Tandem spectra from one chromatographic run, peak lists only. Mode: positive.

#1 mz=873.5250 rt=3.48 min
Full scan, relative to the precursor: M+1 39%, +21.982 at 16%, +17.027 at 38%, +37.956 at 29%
(170.8091,33) (189.1287,33) (208.2089,33) (209.8812,33) (210.0543,33) (229.1176,33) (299.0370,33) (308.7112,33) (380.8218,33) (381.0110,33) (445.0197,33) (547.5118,100) (560.1291,67) (564.7753,33) (566.7944,33) (567.7416,33) (571.6932,33) (578.5923,33) (581.0085,33) (591.2975,33) (597.4477,33) (599.5243,33) (605.6132,33) (606.3501,33) (607.8287,33) (645.1250,33) (653.0450,33) (702.8275,33) (705.5013,33) (708.7115,33) (710.6808,33) (712.5853,33) (748.9360,33) (749.8209,33) (751.0143,33) (751.9004,33)

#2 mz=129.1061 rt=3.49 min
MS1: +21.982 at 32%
(42.0352,4) (55.0574,4) (56.0515,18) (58.0031,4) (59.0644,4) (67.0531,9) (70.0668,9) (81.0467,9) (82.0531,22) (83.0631,9) (84.0832,100) (87.0655,4) (111.0650,4)

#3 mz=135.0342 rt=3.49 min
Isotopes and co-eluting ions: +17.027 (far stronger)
(41.0227,29) (42.0197,33) (43.0481,29) (44.0506,29) (50.0533,29) (51.0104,29) (53.0151,33) (53.9803,29) (55.9200,29) (56.0494,33) (59.0633,29) (60.0709,29) (61.9258,29) (64.9241,29) (67.0163,29) (68.0279,29) (69.0506,29) (75.9975,29) (77.0399,29) (78.0063,29) (80.0276,67) (81.0429,33) (82.0569,100) (84.0768,67) (85.0836,29) (86.0860,29) (91.0573,29) (93.0394,33) (94.9126,29) (98.1226,29) (104.0523,29) (104.8969,29) (105.0611,29) (107.0497,33) (111.0931,29) (115.0577,29)

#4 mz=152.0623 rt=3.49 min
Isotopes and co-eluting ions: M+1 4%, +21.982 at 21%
(43.0296,7) (55.0303,6) (82.0416,6) (107.0380,6) (110.0380,51) (135.0333,100) (152.0625,13)

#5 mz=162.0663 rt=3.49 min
(44.0525,6) (44.9780,6) (55.0314,6) (56.0504,6) (70.0668,8) (73.0122,11) (82.0429,8) (85.0331,6) (90.0396,6) (93.0095,6) (107.0366,6) (109.0539,6) (110.0380,39) (117.0455,6) (134.0748,14) (135.0333,100) (144.0517,6) (152.0625,11) (162.0654,6)

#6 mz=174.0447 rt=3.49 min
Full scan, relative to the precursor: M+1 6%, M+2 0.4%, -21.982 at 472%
(65.0952,25) (74.9317,25) (78.1106,25) (80.0301,25) (86.0991,25) (95.0770,25) (97.0702,25) (108.0758,25) (114.8784,21) (115.0607,21) (116.0608,21) (117.0455,25) (118.0680,21) (119.0764,21) (121.8932,21) (122.1556,21) (122.8883,21) (127.1243,21) (128.1055,25) (130.0726,100) (131.0828,21) (132.9462,21) (134.0617,25) (137.8436,21) (138.0434,21) (141.0365,21) (142.0431,21) (143.0717,21) (146.0761,21) (146.9897,21) (154.1318,21) (154.8900,21) (156.8850,21) (157.0822,50) (158.0560,21) (158.2027,21)

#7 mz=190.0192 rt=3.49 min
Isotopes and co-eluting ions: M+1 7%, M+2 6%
(40.0474,43) (41.0524,43) (47.9959,43) (48.9853,43) (50.0454,43) (55.9915,43) (58.0106,43) (58.9952,100) (61.9159,43) (64.9173,43) (67.0589,50) (67.9132,43) (90.0423,50) (91.0520,50) (116.0578,43) (118.0725,100) (120.0569,43) (123.0566,43) (124.9973,43) (126.9564,43) (129.0026,43) (129.8868,43) (130.0903,43) (132.1550,50) (132.9527,50) (134.0601,43) (134.8195,43) (135.0676,43) (137.8816,43) (138.8752,43) (145.0791,43) (146.0625,43) (147.0476,50) (148.0958,43) (155.0596,50) (158.0331,43)

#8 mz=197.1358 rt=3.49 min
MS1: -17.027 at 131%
(46.0665,6) (110.0365,17) (135.0317,36) (152.0608,100)

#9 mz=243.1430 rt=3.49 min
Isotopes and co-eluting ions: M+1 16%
(41.0380,14) (73.0603,14) (82.0391,14) (84.0433,68) (85.8827,14) (86.0978,100) (98.9778,55) (99.9744,14) (100.9788,55) (101.9485,14) (102.9714,27) (109.0539,14) (110.0395,27) (111.0546,14) (112.0268,14) (119.0734,14) (127.9576,14) (132.1081,27) (135.0382,55) (142.0498,14) (151.0556,12) (152.0642,100) (153.0658,12) (153.9765,12) (155.1297,12) (156.0482,14) (158.0436,14) (159.0523,12) (160.0891,12) (161.8829,12) (173.1442,14) (175.8360,14) (197.1260,14) (200.0074,27) (215.1278,14) (221.7808,14)

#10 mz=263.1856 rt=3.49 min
(46.9453,20) (65.0249,17) (67.0405,17) (68.0279,17) (95.0304,20) (98.9778,40) (101.0142,40) (104.9963,80) (108.0188,20) (111.0635,20) (112.0655,100) (115.0215,20) (147.0732,20) (149.0843,20) (152.0590,40) (158.9212,20) (175.9273,17) (180.8923,17) (181.0170,17) (183.0972,17) (184.0378,17) (185.0229,17) (189.1248,17) (190.0789,17) (192.0662,20) (193.0588,17) (193.7937,17) (199.1022,40) (207.0850,20) (217.1713,20) (219.0850,20) (222.0802,20) (232.0969,40) (233.0978,40) (240.1800,20) (245.1716,20)

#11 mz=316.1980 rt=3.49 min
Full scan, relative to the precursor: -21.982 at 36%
(44.0506,100) (57.0704,50) (74.0257,50) (86.0952,50) (97.0342,50) (98.9792,100) (104.9963,50) (109.1053,50) (114.0574,50) (132.1065,50) (137.0528,100) (138.0549,100) (139.0524,50) (139.8191,50) (146.0608,50) (152.8799,50) (154.9389,50) (155.1122,50) (165.0687,50) (169.1600,50) (172.9464,50) (196.9445,50) (198.9673,100) (200.1068,43) (202.1198,43) (203.1561,43) (205.0555,43) (206.0750,43) (206.7939,43) (208.2434,43) (209.9871,43) (212.1063,43) (214.9629,100) (219.1245,50) (256.9776,100) (264.8042,50)

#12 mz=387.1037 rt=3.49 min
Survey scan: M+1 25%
(136.0756,50) (137.0643,50) (146.9931,50) (152.8329,50) (161.1792,50) (178.0775,100) (214.9939,50) (230.0567,50) (232.2254,43) (234.0300,43) (235.1493,43) (239.8077,43) (239.9797,50) (247.0765,50) (250.1811,43) (255.0146,43) (256.9866,43) (259.0612,43) (260.9579,43) (261.9101,43) (267.1650,43) (267.9696,43) (268.2803,43) (271.6956,43) (276.8275,43) (278.2674,43) (278.9782,43) (281.7549,43) (282.1939,43) (283.3448,43) (285.9720,43) (286.0980,43) (304.9300,50) (327.0838,100) (339.0923,50) (369.0931,50)

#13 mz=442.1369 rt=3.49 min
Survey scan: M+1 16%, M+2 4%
(159.0346,31) (174.0441,100) (256.9731,4) (291.0829,20)

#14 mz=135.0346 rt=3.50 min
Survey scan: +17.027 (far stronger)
(43.0287,29) (44.0469,29) (47.0040,29) (50.9160,29) (51.0736,29) (53.0161,33) (54.0299,29) (54.9375,29) (63.0422,29) (64.0865,29) (65.0146,100) (68.0151,33) (75.9361,29) (77.0386,29) (79.0624,29) (80.0238,67) (81.0074,29) (85.0719,29) (89.8929,29) (91.0546,29) (93.0488,29) (93.9293,29) (94.8674,33) (95.1098,29) (95.9642,29) (96.9774,29) (98.9805,29) (103.0483,29) (103.9619,29) (104.0752,29) (105.0884,29) (106.9871,29) (108.1035,29) (110.9065,29) (114.0588,29) (116.9755,33)

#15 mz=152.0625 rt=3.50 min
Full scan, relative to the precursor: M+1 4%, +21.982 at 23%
(43.0305,6) (55.0303,4) (82.0415,4) (107.0380,4) (110.0379,43) (135.0348,100) (152.0607,13)

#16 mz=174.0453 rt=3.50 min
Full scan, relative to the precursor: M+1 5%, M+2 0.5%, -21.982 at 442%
(80.0263,5) (82.0454,5) (107.0365,7) (110.0364,64) (130.0693,9) (135.0348,100) (152.0572,21)

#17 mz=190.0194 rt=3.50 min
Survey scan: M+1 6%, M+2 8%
(55.0855,50) (65.9643,50) (68.8895,43) (71.0738,43) (71.9485,43) (72.0523,43) (73.0314,43) (75.9962,43) (80.9922,43) (106.0675,100) (118.0663,50) (119.9921,43) (122.8710,43) (127.1163,43) (128.8557,43) (130.8961,43) (132.0757,43) (134.0714,43) (136.0329,43) (136.9244,43) (139.0556,43) (139.8456,43) (140.1649,43) (143.0463,43) (145.0857,50) (145.8773,43) (146.9947,43) (148.0410,43) (151.9844,43) (154.1526,43) (155.0648,50) (157.0927,43) (161.1380,43) (163.9258,43) (172.0676,100) (178.8941,50)

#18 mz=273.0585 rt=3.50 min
(41.9205,17) (45.9254,14) (47.9890,14) (50.9833,14) (52.0028,14) (71.0525,17) (73.0458,17) (75.0253,34) (98.9819,34) (104.0723,50) (112.9254,17) (122.0871,50) (128.9466,17) (152.0607,100) (154.9406,50) (170.9173,17) (172.9111,17) (181.1625,14) (183.0609,14) (184.8794,14) (187.0681,14) (187.8628,14) (188.8967,14) (190.0070,17) (190.9108,14) (192.1381,14) (196.2468,14) (196.9345,17) (197.1871,14) (197.9515,14) (199.0306,14) (201.8220,14) (203.8536,14) (212.9298,17) (214.9586,17) (241.9648,17)

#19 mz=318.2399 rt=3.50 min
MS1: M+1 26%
(60.0818,15) (67.0542,15) (85.0304,100) (96.9885,15) (98.9778,15) (102.0123,15) (104.0723,15) (114.8662,15) (127.9479,15) (139.1219,15) (145.0620,15) (148.0838,30) (149.0722,15) (150.0363,15) (152.0607,15) (167.0862,15) (192.8869,15) (205.0392,13) (205.1801,13) (205.8328,13) (206.1576,13) (207.0080,13) (207.2628,13) (210.0440,13) (215.0370,13) (216.1265,13) (219.9093,13) (223.8911,13) (225.1926,13) (227.9468,13) (235.0069,15) (255.1199,15) (256.9706,30) (265.0671,15) (282.2716,15) (300.2556,15)

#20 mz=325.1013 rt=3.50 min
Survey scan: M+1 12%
(174.0439,100)

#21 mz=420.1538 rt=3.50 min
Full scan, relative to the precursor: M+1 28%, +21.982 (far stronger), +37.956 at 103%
(44.9176,6) (50.0066,6) (71.0857,6) (78.1106,6) (114.0618,6) (136.0804,6) (137.0494,100) (149.0293,6) (152.0624,45) (163.8593,6) (174.0439,94) (198.9791,11) (242.9539,6) (255.9286,6) (256.9661,6) (258.9683,5) (259.1628,5) (259.2963,5) (266.7951,6) (268.0937,6) (269.1209,6) (270.1779,6) (280.9203,5) (283.1388,5) (285.1073,5) (287.0875,5) (288.2984,5) (294.0273,5) (297.0546,5) (297.1781,5) (298.9056,5) (301.1524,6) (367.9597,6) (372.9585,6) (383.9268,6) (418.4638,6)

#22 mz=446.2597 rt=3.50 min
(59.0589,50) (99.1176,50) (110.0409,50) (124.9517,50) (137.0510,50) (147.0850,50) (174.0402,50) (176.9128,50) (201.0282,50) (231.7650,50) (293.7574,43) (294.0321,43) (295.1127,43) (295.8326,43) (298.1917,43) (300.1752,50) (305.8311,50) (316.1382,100) (333.0864,43) (333.4070,43) (335.0643,43) (339.0894,100) (339.9465,43) (340.1927,43) (341.0279,50) (342.0330,43) (343.0188,43) (343.7480,43) (348.0031,50) (361.0080,50) (369.9898,50) (388.0076,50) (408.2549,50) (427.9641,50) (428.8920,50) (429.2704,50)

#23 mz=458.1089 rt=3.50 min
(86.1016,20) (106.8752,20) (144.0566,20) (155.8673,20) (175.0075,20) (190.0225,100) (206.7775,20) (214.9566,40) (238.8813,20) (252.1877,20) (256.9729,20) (257.9673,20) (258.1163,20) (258.9750,40) (307.0538,40) (312.9379,60) (314.8925,20) (332.0714,17) (337.2854,17) (339.6875,17) (339.9310,17) (341.3888,17) (344.1415,17) (346.1049,17) (346.3664,17) (348.0345,17) (350.6797,17) (356.9527,20) (370.2926,20) (372.4131,20) (372.9476,40) (375.9254,20) (397.8804,20) (408.4196,20) (431.9184,20) (453.9100,20)

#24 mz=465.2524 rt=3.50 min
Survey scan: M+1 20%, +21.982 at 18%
(72.0821,100) (85.0797,100) (97.0078,100) (111.9479,100) (123.9702,100) (124.8668,100) (136.0591,100) (179.0351,100) (196.0264,100) (197.1732,100) (211.1085,100) (229.1281,100) (267.7854,100) (276.0632,100) (287.1660,100) (296.9529,100) (299.0320,100) (306.2171,100) (340.9267,100) (342.0460,100) (345.2009,86) (346.0003,86) (346.7117,86) (346.9604,86) (347.0782,86) (348.3387,86) (349.2180,86) (349.3808,86) (349.7224,86) (351.1825,86) (352.2843,86) (353.9586,86) (408.0533,100) (430.1473,100) (453.2216,100) (454.7908,100)

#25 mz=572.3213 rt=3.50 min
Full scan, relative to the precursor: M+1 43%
(53.0253,33) (188.1480,33) (256.9706,67) (304.8292,33) (312.2521,33) (366.8633,33) (386.2932,33) (387.3075,100) (387.4458,29) (388.6750,29) (389.1823,29) (389.9700,29) (390.0949,29) (391.9235,29) (410.9570,33) (414.9524,33) (420.1531,29) (430.3106,29) (431.9856,29) (432.1229,29) (432.3157,29) (433.2747,29) (433.4619,29) (434.1000,29) (434.6859,29) (435.0463,29) (438.1208,29) (439.4750,33) (442.9583,29) (445.8143,29) (446.0576,33) (446.9159,29) (447.0763,29) (449.3286,29) (453.4580,33) (497.8368,33)

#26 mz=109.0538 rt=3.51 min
(41.0182,86) (46.0054,100) (48.9882,86) (56.9737,86) (57.9699,86) (61.0662,86) (62.9842,86) (63.9662,86) (74.9365,86) (77.0436,86) (79.0549,86) (80.0514,86) (80.9277,86) (84.0935,86) (87.9831,86) (88.1255,86) (95.1057,86) (99.0407,86) (102.1103,86) (105.1460,86)

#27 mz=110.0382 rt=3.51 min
(47.9413,21) (48.0436,21) (50.0086,21) (52.0353,21) (52.9261,21) (53.0775,21) (55.0344,21) (56.0504,21) (58.0191,25) (66.0362,25) (67.0496,25) (68.0325,21) (69.0494,21) (72.9354,21) (76.0954,21) (76.8907,21) (77.0078,21) (78.0373,21) (81.0441,21) (82.0543,100) (83.0631,50) (87.0326,21) (87.9818,21) (88.9070,21) (93.0230,25) (94.0696,21) (94.8633,25) (95.0797,21) (98.0599,21) (98.8575,21) (100.8602,21) (103.1196,21) (103.8545,21) (104.0193,21) (105.0409,21) (108.0728,21)

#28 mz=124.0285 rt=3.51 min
(42.0352,100) (80.0527,5) (82.9990,13) (111.0101,5)

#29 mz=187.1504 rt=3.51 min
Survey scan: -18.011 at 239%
(48.9184,20) (56.0504,100) (58.9574,20) (62.9987,20) (81.0466,20) (83.0861,40) (88.0293,20) (97.0563,20) (98.9778,40) (111.0042,20) (114.0153,20) (125.0616,17) (127.1131,17) (127.9654,17) (128.8333,17) (129.8498,17) (130.9974,17) (132.0450,17) (134.9140,17) (139.8805,17) (140.0684,17) (141.1065,17) (141.9576,17) (143.0632,20) (145.1179,17) (145.9588,17) (146.1864,17) (151.0330,17) (153.0692,17) (153.8160,17) (156.9377,17) (157.9870,17) (159.0841,17) (161.9221,17) (163.0794,17) (170.0347,20)

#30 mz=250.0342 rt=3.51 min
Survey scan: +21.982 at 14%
(98.9763,73) (135.0316,7) (147.0015,19) (152.0624,18) (171.9975,7) (172.9832,7) (190.0128,100) (191.1614,7) (208.0263,7)

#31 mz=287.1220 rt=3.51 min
(136.0640,100) (152.0624,79)

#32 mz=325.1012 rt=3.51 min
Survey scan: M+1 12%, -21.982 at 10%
(174.0439,100)

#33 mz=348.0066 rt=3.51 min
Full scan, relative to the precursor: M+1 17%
(95.9807,4) (98.9875,9) (116.9497,4) (121.0490,4) (136.0689,4) (152.0693,4) (154.1247,4) (163.0453,4) (174.0439,100) (189.9993,4) (197.1397,4) (198.9692,4) (201.8200,4) (204.8682,9) (238.9747,4) (245.9598,4) (256.9706,4) (265.1678,4) (269.9723,9) (287.9883,4) (300.0389,4) (312.9354,4) (329.9722,4) (330.2607,4) (330.9737,4)

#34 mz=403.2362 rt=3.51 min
(252.1788,100) (385.0236,6)

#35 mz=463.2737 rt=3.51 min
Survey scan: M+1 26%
(52.9445,20) (70.0668,40) (73.0494,20) (74.0449,20) (96.9511,20) (106.9725,20) (110.1500,20) (114.9732,20) (120.0799,20) (137.0592,20) (144.8776,20) (173.1385,20) (179.8578,20) (180.9942,20) (207.1253,20) (217.1421,100) (219.1327,20) (227.0226,20) (235.1146,20) (245.1340,40) (252.1766,40) (254.9089,20) (255.7982,20) (276.0912,20) (294.1140,20) (300.6770,20) (301.0939,20) (312.1627,20) (318.8502,20) (328.1698,20) (332.1662,20) (335.0746,20) (339.6875,20) (341.0253,20) (342.0408,60) (348.2076,20)

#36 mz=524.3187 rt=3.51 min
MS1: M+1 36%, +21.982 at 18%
(49.0502,5) (82.8774,5) (83.0887,5) (88.0398,11) (104.1096,5) (112.8941,5) (113.1062,5) (127.0482,5) (137.1382,5) (155.0088,5) (184.0777,5) (187.7781,5) (194.9221,5) (210.0236,5) (260.0618,5) (265.2525,5) (271.1096,5) (282.7086,5) (285.1263,5) (323.0118,5) (326.8269,5) (330.0182,5) (339.2964,100) (342.2800,5) (352.2948,16) (362.7056,5) (380.8654,5) (390.2754,5) (397.6618,5) (400.9672,5) (403.9642,11) (436.1404,5) (452.0735,5) (462.3445,5) (464.0111,5) (476.2392,5)

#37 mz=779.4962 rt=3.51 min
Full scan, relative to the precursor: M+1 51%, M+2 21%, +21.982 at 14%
(184.0815,28) (218.9746,9) (247.2354,9) (282.7369,9) (302.1068,9) (317.1360,9) (339.3042,28) (356.7244,9) (427.7460,9) (445.8054,9) (508.5394,9) (551.4745,8) (552.8186,8) (554.2271,8) (554.6805,8) (555.9025,8) (559.5800,8) (559.9091,8) (561.9128,8) (562.4427,8) (564.0269,8) (564.4442,8) (564.5611,8) (624.0499,9) (642.4430,9) (701.5234,19) (717.8956,9) (719.4478,9) (728.6105,9) (735.1689,9) (735.5043,19) (735.6453,9) (737.0106,9) (745.4243,9) (772.6816,9) (779.4940,100)

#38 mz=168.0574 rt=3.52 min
(42.0370,7) (45.0345,8) (52.9251,7) (53.0386,7) (55.0198,7) (56.9504,7) (57.9892,7) (65.0396,7) (65.9700,7) (67.0577,16) (68.0233,7) (70.0409,8) (77.0411,16) (79.0387,8) (81.0706,8) (84.0677,8) (84.9967,8) (86.0012,8) (89.0634,8) (94.0669,100) (95.0550,8) (96.0496,8) (100.8616,7) (106.0819,8) (107.0670,7) (108.0582,7) (109.0803,8) (110.0615,7) (112.0639,8) (114.0078,8) (121.0783,8) (122.0654,32) (123.0689,24) (125.1088,8) (150.0639,32) (151.0572,16)

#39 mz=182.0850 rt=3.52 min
(54.9865,11) (71.9533,5) (82.9990,15) (97.0508,8) (98.9778,100) (99.9800,43) (111.0056,8) (113.0479,5)

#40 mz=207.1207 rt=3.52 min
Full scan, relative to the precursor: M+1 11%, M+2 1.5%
(42.0352,6) (79.0562,5) (103.0569,23) (107.0525,6) (120.0845,100) (131.0521,6)

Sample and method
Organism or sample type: Homo sapiens
Instrument: ABI Sciex 6600 TripleTOF
Sample: genotype: wild type; material: breast cancer cells; strain: MCF-7; chromatography: Reversed phase; ACQUITY UPLC BEH Amide (100 x 2.1mm,1.7um)
Dataset: Untargeted metabolomic profile in control and YEATS4 knockdown MCF-7 cells
